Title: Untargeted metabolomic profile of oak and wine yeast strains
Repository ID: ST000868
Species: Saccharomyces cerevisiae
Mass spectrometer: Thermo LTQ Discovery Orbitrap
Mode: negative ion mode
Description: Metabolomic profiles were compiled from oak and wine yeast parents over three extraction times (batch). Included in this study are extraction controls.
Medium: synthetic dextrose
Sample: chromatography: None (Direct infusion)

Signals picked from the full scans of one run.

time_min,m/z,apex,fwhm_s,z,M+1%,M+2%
0.05,655.300,2.0e5,3,-,-,-
0.06,655.246,3.2e5,1,2,97,-
0.06,72.799,3.9e4,2,-,-,-
0.07,655.561,3.6e5,5,-,-,-
0.07,72.834,7.6e4,2,-,-,-
0.07,326.601,7.2e4,3,-,-,-
0.08,96.960,5.3e6,1,-,-,-
0.08,479.057,2.8e4,3,-,-,-
0.09,163.909,9.5e4,17,-,-,-
0.09,775.464,6.2e4,2,-,-,-
0.10,326.573,2.1e5,6,-,-,-
0.10,314.864,1.7e5,3,-,-,-
0.10,164.029,5.3e4,3,-,-,-
0.10,216.897,5.0e4,4,-,-,-
0.10,72.890,4.9e4,3,-,-,-
0.10,72.866,4.7e4,5,-,-,-
0.10,297.153,4.6e4,10,-,-,-
0.10,216.919,4.2e4,4,-,-,-
0.10,655.790,3.7e5,6,-,-,-
0.10,655.398,2.7e5,5,-,-,-
0.10,655.915,1.8e5,6,-,-,-
0.10,306.076,7.5e4,3,-,-,-
0.10,677.496,5.8e4,6,-,-,-
0.10,164.010,4.5e4,3,-,-,-
0.10,265.148,3.5e4,9,-,-,-
0.10,168.991,3.3e4,3,-,-,-
0.10,81.644,2.4e4,4,-,-,-
0.11,163.873,7.9e4,6,-,-,-
0.11,72.821,6.6e4,14,-,-,-
0.12,79.958,1.0e6,3,-,-,-
0.12,655.878,4.4e5,3,-,-,-
0.12,656.300,1.2e5,4,-,-,-
0.12,656.184,1.1e5,3,-,-,-
0.12,163.995,5.7e4,6,-,-,-
0.12,72.873,4.9e4,5,-,-,-
0.13,655.700,4.1e5,1,-,-,-
0.13,91.040,2.0e5,8,-,-,-
0.13,163.935,8.3e4,4,-,-,-
0.13,98.965,7.9e4,9,-,-,-
0.13,81.953,5.7e4,5,-,-,-
